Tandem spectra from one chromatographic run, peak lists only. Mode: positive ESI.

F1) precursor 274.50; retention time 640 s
+++ > 30 %	149.0223
+ ≤ 10 %	57.0683 85.0259 112.8932 121.0281 133.0855 145.1010 150.0276 161.0960 196.1041 201.0464 203.0490 205.0836 223.1010 225.1017 239.1187 241.1418 242.1246 253.1377 253.1785 254.1720 255.1079 255.1788 257.1196 258.1100 270.2683 271.1407 272.1820

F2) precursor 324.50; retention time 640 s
+++ > 30 %	174.0921 255.1142 283.1082 301.1181 315.1367
++ 10–30 %	85.0278 136.0766 148.0759 190.0898 191.0836 212.0902 215.1191 216.1014 227.1191 231.1171 240.0832 241.0987 243.1136 269.1297 287.1418 291.1363 297.1269 300.2214 302.1331 305.0992 310.2040 316.1389 317.1168

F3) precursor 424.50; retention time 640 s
+++ > 30 %	133.0853 198.0311 299.1405 403.1767 409.1794 416.3130 422.1618
++ 10–30 %	89.0605 99.0434 112.8944 114.8926 149.0240 207.0314 221.0848 295.1029 371.2225 383.3066 410.1276 411.1281 411.2343 413.2389 414.2998 415.2485 417.1684 417.2249 417.3250 421.1860 421.2350

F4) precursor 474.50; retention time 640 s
+++ > 30 %	341.0202 342.0215 429.0923 445.1252 446.1196 447.1203 459.1861
++ 10–30 %	133.0844 147.0654 149.0431 177.1109 221.0856 301.1326 324.9807 343.0201 430.0883 431.0804 451.3026 453.2117 455.1366 457.2700 461.2581 462.1476 462.2393 466.2595 468.2828 471.2297 472.2990

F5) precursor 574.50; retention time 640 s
+++ > 30 %	343.1664 344.1729 345.1787 468.2497 469.2545 470.2665 471.2654
++ 10–30 %	466.2333 467.2421 555.2541 562.3747 566.3182 570.3093
+ ≤ 10 %	133.0833 271.1521 346.1842 551.2541 553.2609 557.4529 559.4681 560.3140 561.3885 561.4777 564.3574 565.2275 565.3325 569.2324 569.2892

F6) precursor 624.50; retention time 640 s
+++ > 30 %	355.0692 610.1807 611.1885 612.1809 613.2991 615.3144 617.4717 619.4886
++ 10–30 %	221.0851 301.1339 356.0642 430.2931 507.2140 508.2225 601.4717 603.3345 607.4210 613.1843 613.4219 614.3076 615.4420 616.3135 616.4401 617.3248 618.4775 620.4885 622.3281
+ ≤ 10 %	609.4412

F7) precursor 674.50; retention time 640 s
+++ > 30 %	333.1444 355.1289 429.0855 430.2892 466.3091 480.2895 593.3269 631.2878 647.2486 651.2626 652.2408 652.4061 653.2856 654.2781 655.3411 657.3286 659.2432 659.3774 661.3173 662.2926 663.2917 664.2765 664.4226 665.2483 666.2878 667.2441 669.2485 672.3386

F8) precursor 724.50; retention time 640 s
+++ > 30 %	371.1010 395.0670 607.1282 608.1317 609.1392 625.1379 626.1442 627.1297 666.1509 701.3710 702.4000 704.3817 705.2968 706.4439 707.4517 708.4539 709.2592 711.2268 713.3105 713.3586 715.3206 717.3656 719.2289 721.2875 721.3605 722.3026

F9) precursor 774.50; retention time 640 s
+++ > 30 %	414.2980 752.4911 753.4324 757.3561 759.2161 759.3480 760.2302 762.2339 764.1096 765.1232 765.4189 766.1613 768.3398 768.6752 771.3837 772.3771
++ 10–30 %	751.4544 752.6957 753.3333 756.4479 760.3412 761.5632 762.1390 764.3505 765.3124 767.1464 769.4207 772.1613

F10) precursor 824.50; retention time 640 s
+++ > 30 %	801.0339 801.3856 802.3729 802.4393 803.3652 807.3973 808.3646 810.2903 810.5280 810.7134 812.5068 813.4025 814.3710 815.3949 816.2886 817.1555 817.4109 817.9431 818.4332 818.7937 819.3896 820.1130 820.4918 821.3711
++ 10–30 %	811.4888 813.5112 822.9859

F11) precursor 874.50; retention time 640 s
+++ > 30 %	853.7755 857.5587 859.4222 861.4488 862.4607 864.3444
++ 10–30 %	852.5242 852.7476 854.5009 856.5433 857.3734 859.4965 860.1371 860.5330 861.0942 862.3171 863.5195 865.3399 866.4244 868.5143 869.3182 869.4301

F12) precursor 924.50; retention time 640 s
+++ > 30 %	905.4641 906.4696 921.5007
++ 10–30 %	718.4249 796.3022 901.5650 903.4524 904.3745 904.8313 905.1642 905.8167 906.8667 907.4628 914.3517 915.2032 916.3171 917.1264 919.4448 922.1843 922.3806 922.5012
+ ≤ 10 %	903.5627 907.3056 907.9672 914.5361 915.7570 919.8870 922.0599

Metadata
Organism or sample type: Homo sapiens
Instrument: TripleTOF 5600+
Study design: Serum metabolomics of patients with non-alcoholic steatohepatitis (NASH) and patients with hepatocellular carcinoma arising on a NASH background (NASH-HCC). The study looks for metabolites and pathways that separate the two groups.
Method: SWATH positive mode
Clinical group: NASH with hepatocellular carcinoma
Material: serum
Study: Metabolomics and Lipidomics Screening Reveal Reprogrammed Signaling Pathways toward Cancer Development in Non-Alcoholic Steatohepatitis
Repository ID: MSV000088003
